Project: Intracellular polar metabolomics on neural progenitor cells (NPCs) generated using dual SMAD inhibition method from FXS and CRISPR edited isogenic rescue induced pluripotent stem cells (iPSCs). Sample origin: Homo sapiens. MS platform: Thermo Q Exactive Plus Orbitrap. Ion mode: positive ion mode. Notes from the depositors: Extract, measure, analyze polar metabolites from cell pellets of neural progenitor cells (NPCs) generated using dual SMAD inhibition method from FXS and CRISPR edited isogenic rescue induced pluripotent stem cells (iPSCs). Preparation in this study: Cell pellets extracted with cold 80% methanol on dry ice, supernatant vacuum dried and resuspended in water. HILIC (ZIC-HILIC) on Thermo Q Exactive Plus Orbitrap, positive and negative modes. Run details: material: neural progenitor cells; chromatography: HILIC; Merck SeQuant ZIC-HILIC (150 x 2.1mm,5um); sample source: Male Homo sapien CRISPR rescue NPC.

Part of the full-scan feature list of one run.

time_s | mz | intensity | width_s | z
424 | 147.121 | 7.4e6 | 16 | 1
424 | 104.071 | 1.7e6 | 83 | -
427 | 162.112 | 7.7e7 | 14 | 1
427 | 87.044 | 8.7e6 | 10 | 1
427 | 86.097 | 1.0e6 | 57 | 1
429 | 105.103 | 8.4e6 | 86 | 1
429 | 104.107 | 5.2e6 | 44 | 1
429 | 127.087 | 1.1e6 | 9 | -
433 | 95.061 | 8.9e5 | 14 | -
434 | 198.089 | 2.9e6 | 11 | 1
434 | 100.112 | 8.4e5 | 44 | 1
436 | 88.112 | 1.6e6 | 14 | 1
436 | 303.137 | 1.5e6 | 17 | 1
436 | 147.022 | 1.2e6 | 10 | -
440 | 113.108 | 3.1e6 | 46 | -
443 | 247.057 | 1.8e6 | 11 | 1
443 | 255.101 | 9.0e5 | 9 | -
444 | 194.102 | 2.5e6 | 73 | -
444 | 259.092 | 9.3e5 | 10 | 1
446 | 205.068 | 1.1e6 | 10 | 1
449 | 267.137 | 1.1e6 | 13 | 1
451 | 230.186 | 1.3e6 | 11 | 1
457 | 338.050 | 1.0e6 | 11 | -
457 | 711.069 | 9.1e5 | 11 | 1
459 | 178.071 | 5.2e6 | 9 | 1
461 | 239.106 | 1.3e8 | 6 | 1
461 | 212.095 | 5.2e7 | 24 | 1
461 | 116.071 | 3.4e7 | 6 | -
461 | 118.086 | 3.2e7 | 31 | -
461 | 122.081 | 1.4e7 | 63 | -
461 | 178.122 | 1.1e7 | 122 | 1
461 | 74.097 | 1.1e7 | 30 | -
461 | 162.112 | 1.0e7 | 6 | -
461 | 146.117 | 9.8e6 | 6 | 1
461 | 220.118 | 8.1e6 | 6 | -
461 | 131.118 | 5.6e6 | 6 | 1
461 | 124.087 | 4.6e6 | 28 | -
461 | 171.113 | 4.5e6 | 21 | 1
461 | 70.066 | 2.3e6 | 6 | -
461 | 224.128 | 2.2e6 | 136 | -
461 | 104.071 | 2.0e6 | 31 | -
461 | 332.331 | 1.9e6 | 6 | 1
461 | 189.123 | 1.9e6 | 6 | -
461 | 194.117 | 1.8e6 | 28 | -
461 | 240.180 | 1.6e6 | 6 | -
461 | 155.154 | 1.5e6 | 6 | -
461 | 204.123 | 1.4e6 | 6 | -
461 | 126.055 | 1.3e6 | 10 | -
461 | 198.088 | 1.3e6 | 6 | -
461 | 111.092 | 1.3e6 | 30 | -
461 | 87.044 | 1.2e6 | 6 | -
461 | 100.112 | 1.1e6 | 17 | -
461 | 276.195 | 1.1e6 | 13 | 1
461 | 277.061 | 1.0e6 | 6 | -
461 | 132.102 | 9.8e5 | 6 | -
461 | 182.081 | 9.4e5 | 6 | -
461 | 137.046 | 8.6e5 | 17 | -
461 | 304.299 | 8.6e5 | 6 | -
463 | 123.055 | 5.6e6 | 70 | -
463 | 247.140 | 1.6e6 | 13 | 1
463 | 195.080 | 8.5e5 | 13 | -
464 | 126.103 | 1.0e6 | 9 | -
466 | 88.076 | 8.3e6 | 10 | -
467 | 138.102 | 2.4e6 | 11 | -
467 | 123.040 | 1.8e6 | 9 | -
467 | 126.055 | 1.6e6 | 60 | -
469 | 120.066 | 2.3e7 | 11 | 1
469 | 105.102 | 7.2e6 | 19 | -
469 | 74.061 | 5.7e6 | 11 | 1
469 | 74.097 | 5.4e6 | 10 | -
469 | 102.055 | 5.4e6 | 10 | 1
469 | 104.118 | 2.9e6 | 9 | -
469 | 95.061 | 1.1e6 | 67 | -
470 | 90.055 | 2.3e6 | 4 | -
470 | 140.118 | 2.0e6 | 41 | -
470 | 106.086 | 1.8e6 | 16 | 1
470 | 126.103 | 1.2e6 | 7 | -
470 | 250.051 | 9.4e5 | 16 | 1
471 | 156.077 | 2.7e7 | 13 | 1
471 | 110.071 | 8.6e6 | 13 | 1
474 | 113.107 | 3.5e6 | 11 | -
474 | 123.040 | 2.0e6 | 31 | -
476 | 111.055 | 2.0e6 | 14 | -
476 | 132.068 | 1.1e6 | 14 | -
476 | 132.087 | 1.0e6 | 6 | -
477 | 74.097 | 5.3e6 | 10 | -
479 | 132.077 | 6.7e8 | 13 | 1
479 | 258.110 | 3.8e7 | 13 | 1
479 | 104.107 | 2.9e7 | 9 | -
479 | 133.080 | 2.9e7 | 13 | 1
479 | 90.055 | 2.1e7 | 9 | 1
479 | 133.074 | 7.1e6 | 13 | 1
479 | 131.118 | 3.3e6 | 7 | -
479 | 127.123 | 2.0e6 | 6 | -
480 | 280.092 | 2.8e6 | 13 | 1
481 | 132.083 | 1.7e6 | 14 | -
483 | 114.066 | 1.8e7 | 14 | 1
483 | 88.076 | 9.0e6 | 10 | -
483 | 86.097 | 2.3e6 | 11 | -
483 | 105.111 | 1.8e6 | 11 | -
483 | 87.092 | 1.7e6 | 21 | -
483 | 296.065 | 1.3e6 | 14 | -
483 | 152.118 | 1.2e6 | 30 | -
483 | 261.126 | 1.1e6 | 9 | -
483 | 203.175 | 9.2e5 | 28 | -
483 | 343.164 | 8.5e5 | 16 | -
484 | 129.066 | 2.9e7 | 13 | 1
484 | 84.045 | 6.7e6 | 4 | -
484 | 74.097 | 5.4e6 | 7 | -
484 | 83.061 | 4.8e6 | 11 | 1
484 | 178.071 | 2.1e6 | 11 | -
484 | 195.113 | 1.0e6 | 27 | -
486 | 127.087 | 1.2e6 | 41 | 1
487 | 348.070 | 3.6e6 | 11 | 1
487 | 169.058 | 3.4e6 | 20 | 1
488 | 101.071 | 3.7e6 | 6 | -
488 | 113.107 | 2.9e6 | 11 | 1
488 | 147.069 | 1.1e6 | 13 | -
490 | 131.118 | 1.6e7 | 14 | 1
490 | 74.097 | 5.0e6 | 10 | -
490 | 250.051 | 9.0e5 | 27 | -
491 | 84.045 | 6.5e7 | 7 | 1
491 | 110.027 | 4.3e6 | 8 | -
493 | 130.050 | 2.9e8 | 14 | 1
493 | 147.076 | 2.8e8 | 14 | 1
493 | 148.080 | 1.6e7 | 14 | 1
493 | 664.115 | 9.8e6 | 13 | 1
493 | 101.071 | 6.5e6 | 10 | 1
493 | 86.060 | 1.8e6 | 6 | -
493 | 102.055 | 1.6e6 | 17 | -
494 | 131.053 | 1.7e7 | 14 | 1
494 | 123.055 | 1.3e7 | 18 | 1
494 | 171.076 | 7.5e6 | 13 | 1
494 | 110.027 | 5.9e6 | 11 | -
494 | 85.048 | 3.4e6 | 14 | 1
494 | 90.092 | 3.2e6 | 6 | -
494 | 148.073 | 2.5e6 | 14 | 1
494 | 332.561 | 1.7e6 | 16 | -
497 | 118.086 | 1.5e7 | 33 | -
497 | 74.097 | 5.9e6 | 20 | -
497 | 146.092 | 3.0e6 | 11 | -
497 | 86.060 | 1.5e6 | 23 | -
500 | 234.077 | 1.7e6 | 16 | 1
500 | 576.193 | 8.6e5 | 9 | 1
501 | 365.105 | 7.5e6 | 9 | 1
501 | 133.061 | 4.3e6 | 10 | 1
501 | 101.071 | 3.0e6 | 7 | -
504 | 88.076 | 9.3e6 | 7 | -
505 | 138.102 | 2.1e6 | 43 | -
505 | 250.093 | 1.9e6 | 31 | -
505 | 473.119 | 1.7e6 | 13 | 1
505 | 140.118 | 1.6e6 | 23 | -
505 | 190.071 | 9.3e5 | 11 | -
507 | 104.071 | 2.2e6 | 10 | -
508 | 131.118 | 1.9e6 | 16 | -
510 | 124.087 | 1.7e6 | 20 | -
510 | 361.182 | 1.7e6 | 13 | 1
511 | 88.076 | 1.0e7 | 10 | 1
511 | 179.048 | 3.7e6 | 11 | 1
511 | 104.071 | 3.3e6 | 11 | 1
511 | 104.118 | 2.4e6 | 7 | -
511 | 233.059 | 1.2e6 | 11 | 1
511 | 245.059 | 1.1e6 | 11 | 1
511 | 346.046 | 1.0e6 | 14 | 1
513 | 308.091 | 1.4e8 | 13 | 1
513 | 105.102 | 9.4e6 | 42 | -
513 | 122.081 | 6.9e6 | 24 | -
513 | 87.044 | 8.4e5 | 11 | -
513 | 615.174 | 8.3e5 | 13 | 1
515 | 102.055 | 6.4e6 | 6 | 1
515 | 330.072 | 5.9e6 | 17 | -
515 | 106.050 | 3.8e6 | 14 | 1
515 | 127.087 | 9.1e5 | 21 | -
517 | 84.045 | 2.9e7 | 11 | 1
517 | 104.118 | 2.7e6 | 11 | -
518 | 88.076 | 9.6e6 | 11 | -
520 | 148.060 | 1.3e8 | 11 | 1
520 | 118.061 | 6.0e7 | 10 | 1
520 | 130.050 | 5.2e7 | 11 | 1
520 | 399.144 | 1.3e7 | 8 | 1
520 | 76.040 | 1.9e6 | 11 | -
520 | 216.063 | 1.6e6 | 11 | -
520 | 171.076 | 1.6e6 | 10 | -
520 | 329.148 | 1.4e6 | 7 | -
520 | 101.035 | 9.7e5 | 10 | -
521 | 123.055 | 3.9e6 | 14 | -
521 | 301.127 | 1.9e6 | 10 | -
521 | 98.984 | 9.9e5 | 6 | -
521 | 298.096 | 8.7e5 | 16 | -
521 | 176.055 | 8.4e5 | 10 | -
524 | 184.047 | 1.4e6 | 13 | -
525 | 125.000 | 5.0e6 | 7 | -
527 | 184.073 | 1.2e9 | 13 | 1
527 | 367.139 | 8.2e7 | 13 | 1
527 | 262.050 | 2.9e7 | 20 | 1
527 | 185.070 | 3.6e6 | 14 | -
527 | 98.984 | 1.7e6 | 10 | -
528 | 550.205 | 2.9e6 | 10 | 1
528 | 134.045 | 1.6e6 | 18 | -
528 | 222.029 | 1.1e6 | 17 | -
529 | 104.107 | 2.2e7 | 26 | -
529 | 86.097 | 9.5e6 | 11 | -
529 | 125.000 | 4.7e6 | 6 | -
529 | 206.055 | 3.8e6 | 18 | -
529 | 184.089 | 2.1e6 | 11 | -
529 | 184.099 | 1.9e6 | 13 | -
529 | 184.060 | 1.6e6 | 14 | -
529 | 184.055 | 1.6e6 | 11 | -
531 | 427.105 | 7.9e6 | 16 | 1
531 | 395.160 | 1.5e6 | 18 | 1
531 | 378.124 | 9.0e5 | 14 | 2
531 | 263.049 | 8.8e5 | 20 | -
532 | 389.121 | 8.8e5 | 17 | -
535 | 74.097 | 5.1e6 | 7 | -
538 | 86.097 | 1.0e7 | 6 | 1
538 | 88.076 | 8.5e6 | 19 | -
542 | 74.097 | 6.1e6 | 7 | -
542 | 428.036 | 3.2e6 | 13 | 1
544 | 489.114 | 2.1e6 | 10 | 1
544 | 340.028 | 9.0e5 | 16 | 1
545 | 212.043 | 8.0e6 | 11 | 1
547 | 114.066 | 1.7e7 | 11 | 1
547 | 608.088 | 2.9e6 | 13 | 1
547 | 132.077 | 1.7e6 | 13 | 1
547 | 245.113 | 1.3e6 | 14 | 1
548 | 204.087 | 3.9e6 | 13 | 1
548 | 140.118 | 3.9e6 | 19 | -
548 | 138.055 | 2.5e6 | 13 | 1
548 | 124.087 | 1.4e6 | 9 | -
549 | 144.065 | 9.8e5 | 17 | -
552 | 74.097 | 6.4e6 | 24 | -
552 | 122.081 | 6.4e6 | 252 | -
552 | 125.071 | 1.2e6 | 297 | -
552 | 90.092 | 1.1e6 | 9 | -
554 | 123.040 | 2.9e6 | 64 | 1
557 | 88.076 | 9.7e6 | 7 | -
558 | 105.103 | 9.1e6 | 13 | 1
558 | 104.118 | 1.5e6 | 9 | -
558 | 87.092 | 8.3e5 | 10 | -
565 | 142.026 | 2.1e7 | 13 | 1
565 | 104.107 | 1.5e7 | 14 | -
565 | 283.045 | 3.0e6 | 11 | 1
565 | 90.092 | 1.5e6 | 34 | 1
572 | 126.055 | 1.6e6 | 31 | -
574 | 74.097 | 6.2e6 | 11 | -
574 | 203.007 | 9.8e5 | 37 | 1
577 | 223.074 | 4.3e6 | 11 | 1
584 | 114.092 | 4.7e6 | 19 | 1
585 | 131.118 | 1.2e7 | 19 | 1
585 | 74.097 | 6.7e6 | 11 | -
585 | 126.055 | 1.8e6 | 10 | -
585 | 447.067 | 9.6e5 | 11 | 1
585 | 324.059 | 9.4e5 | 11 | 1
589 | 104.107 | 4.7e7 | 6 | 1
591 | 124.087 | 1.5e6 | 41 | -
594 | 104.107 | 5.1e7 | 11 | 1
594 | 198.027 | 4.1e6 | 11 | 1
595 | 105.111 | 2.7e6 | 16 | 1
597 | 405.009 | 3.3e6 | 13 | 1
597 | 584.088 | 9.1e5 | 11 | 1
598 | 508.003 | 1.7e7 | 14 | 1
598 | 123.040 | 3.5e6 | 24 | 1
598 | 570.999 | 2.5e6 | 13 | 1
598 | 422.036 | 1.1e6 | 13 | 1
598 | 627.949 | 8.6e5 | 14 | 1
599 | 529.972 | 8.0e6 | 13 | 1
602 | 291.130 | 2.0e6 | 11 | 1
602 | 122.071 | 2.0e6 | 36 | -
602 | 366.096 | 8.5e5 | 10 | 1
604 | 265.111 | 4.6e6 | 36 | 1
605 | 136.062 | 3.1e7 | 27 | 1
605 | 90.092 | 1.3e6 | 63 | -
605 | 144.048 | 8.6e5 | 36 | -
607 | 74.097 | 6.6e6 | 17 | -
607 | 617.947 | 2.1e6 | 19 | -
607 | 706.225 | 1.6e6 | 17 | -
608 | 618.073 | 2.0e6 | 17 | -
608 | 617.822 | 1.6e6 | 16 | 2
608 | 164.118 | 1.4e6 | 39 | -
609 | 706.082 | 1.7e6 | 17 | -
609 | 618.198 | 1.6e6 | 17 | -
609 | 705.939 | 1.2e6 | 19 | -
611 | 105.103 | 1.9e6 | 11 | -
614 | 305.098 | 3.8e7 | 13 | 1
614 | 148.060 | 2.0e7 | 11 | 1
614 | 130.050 | 3.7e6 | 13 | 1
614 | 84.045 | 2.7e6 | 10 | 1
614 | 287.087 | 1.6e6 | 10 | 1
614 | 706.368 | 1.1e6 | 17 | -
614 | 158.045 | 9.2e5 | 10 | -
615 | 350.155 | 2.0e7 | 13 | 1
615 | 327.079 | 5.3e6 | 11 | 1
615 | 631.170 | 1.5e6 | 9 | 1
615 | 102.055 | 9.5e5 | 13 | -
619 | 165.102 | 2.9e6 | 39 | -
619 | 182.129 | 8.3e5 | 37 | 1
621 | 74.097 | 6.8e6 | 23 | -
621 | 175.144 | 1.0e6 | 16 | 1
622 | 124.087 | 1.5e6 | 158 | -
625 | 88.076 | 5.9e6 | 13 | -
630 | 242.642 | 1.3e6 | 16 | 2
634 | 203.150 | 2.2e6 | 16 | 1
635 | 710.077 | 5.6e6 | 19 | 1
635 | 709.934 | 5.6e6 | 20 | 1
635 | 710.220 | 4.7e6 | 19 | -
635 | 709.791 | 4.3e6 | 19 | 1
635 | 710.363 | 2.8e6 | 20 | -
635 | 828.422 | 2.3e6 | 19 | -
635 | 827.921 | 2.2e6 | 20 | 3
635 | 709.648 | 1.9e6 | 19 | 1
635 | 621.443 | 1.7e6 | 20 | -
635 | 621.318 | 1.3e6 | 20 | -
635 | 621.193 | 1.2e6 | 19 | 2
635 | 621.569 | 1.0e6 | 22 | -
635 | 828.756 | 9.5e5 | 17 | -
635 | 188.176 | 8.5e5 | 33 | 1
637 | 828.088 | 3.4e6 | 19 | 1
638 | 710.507 | 1.3e6 | 20 | -
638 | 827.754 | 9.4e5 | 17 | -
644 | 88.076 | 7.2e6 | 19 | -
645 | 613.159 | 3.6e6 | 12 | 1
651 | 249.072 | 1.0e6 | 10 | 1
653 | 74.097 | 6.3e6 | 23 | -
655 | 118.086 | 1.2e7 | 136 | -
658 | 484.975 | 3.1e6 | 14 | 1
658 | 123.040 | 2.9e6 | 357 | -
658 | 506.944 | 1.4e6 | 14 | 1
658 | 502.002 | 1.1e6 | 14 | 1
658 | 547.971 | 1.1e6 | 14 | 1
660 | 113.108 | 3.4e6 | 27 | -
664 | 74.097 | 6.2e6 | 13 | -
664 | 88.076 | 4.9e6 | 6 | -
665 | 126.055 | 1.2e6 | 6 | -
665 | 322.992 | 9.1e5 | 14 | 1
676 | 88.076 | 7.4e6 | 17 | -
676 | 113.108 | 2.6e6 | 6 | -
677 | 189.160 | 6.2e6 | 16 | 1
677 | 483.991 | 1.3e6 | 14 | 1
683 | 105.103 | 6.1e6 | 17 | -
683 | 126.055 | 1.5e6 | 10 | -
687 | 88.076 | 8.6e6 | 9 | -
690 | 74.097 | 6.6e6 | 6 | -
693 | 88.076 | 1.1e7 | 9 | -
693 | 74.097 | 6.1e6 | 6 | -
694 | 369.249 | 8.4e5 | 20 | 1
697 | 74.097 | 6.6e6 | 7 | -
700 | 126.055 | 1.3e6 | 66 | -
702 | 88.076 | 1.1e7 | 22 | -
702 | 105.103 | 9.9e6 | 20 | -
709 | 113.108 | 3.1e6 | 85 | -
710 | 74.097 | 6.2e6 | 7 | -
710 | 405.009 | 1.0e6 | 13 | 1
716 | 74.097 | 6.2e6 | 16 | -
719 | 523.997 | 1.1e6 | 16 | -
728 | 105.103 | 9.4e6 | 12 | -
730 | 88.076 | 1.1e7 | 25 | -
733 | 105.103 | 1.1e7 | 17 | -
735 | 74.097 | 6.2e6 | 17 | -
739 | 74.097 | 6.7e6 | 4 | -
739 | 104.119 | 1.3e6 | 25 | -
742 | 88.076 | 1.1e7 | 23 | -
742 | 84.081 | 1.6e6 | 7 | -
743 | 74.097 | 6.7e6 | 16 | -
748 | 130.086 | 4.0e6 | 19 | 1
749 | 147.113 | 6.0e6 | 19 | 1
751 | 322.076 | 2.7e7 | 12 | 1
751 | 367.134 | 1.1e7 | 10 | 1
751 | 344.058 | 6.6e6 | 12 | 1
751 | 304.066 | 3.7e6 | 12 | 1
751 | 84.081 | 2.3e6 | 16 | 1
751 | 276.071 | 1.2e6 | 12 | 1
751 | 286.055 | 1.2e6 | 10 | 1
751 | 665.129 | 1.1e6 | 10 | 1
754 | 137.071 | 2.6e6 | 25 | 1
754 | 246.181 | 2.0e6 | 17 | 1
759 | 74.097 | 6.8e6 | 16 | -
759 | 126.055 | 1.1e6 | 17 | -
767 | 105.103 | 1.0e7 | 10 | -
767 | 113.108 | 2.9e6 | 7 | -
768 | 87.092 | 1.1e6 | 17 | -
769 | 88.076 | 1.1e7 | 22 | -
774 | 72.081 | 1.5e6 | 160 | -
774 | 126.055 | 1.1e6 | 6 | -
777 | 87.092 | 1.3e6 | 20 | -
778 | 104.107 | 8.5e5 | 32 | -
780 | 175.119 | 4.9e7 | 22 | 1
780 | 104.119 | 2.0e6 | 23 | -
782 | 130.097 | 1.1e6 | 14 | -
784 | 112.087 | 1.8e6 | 9 | -
785 | 74.097 | 7.3e6 | 10 | -
785 | 104.119 | 2.1e6 | 17 | -
785 | 72.081 | 1.5e6 | 13 | -
785 | 126.055 | 1.2e6 | 17 | -
787 | 124.087 | 1.3e6 | 214 | -
788 | 74.097 | 7.5e6 | 19 | -
794 | 130.098 | 1.8e6 | 12 | -
794 | 126.055 | 1.1e6 | 10 | -
798 | 105.103 | 1.1e7 | 6 | -
800 | 87.092 | 1.3e6 | 14 | -
806 | 104.107 | 8.5e5 | 74 | -
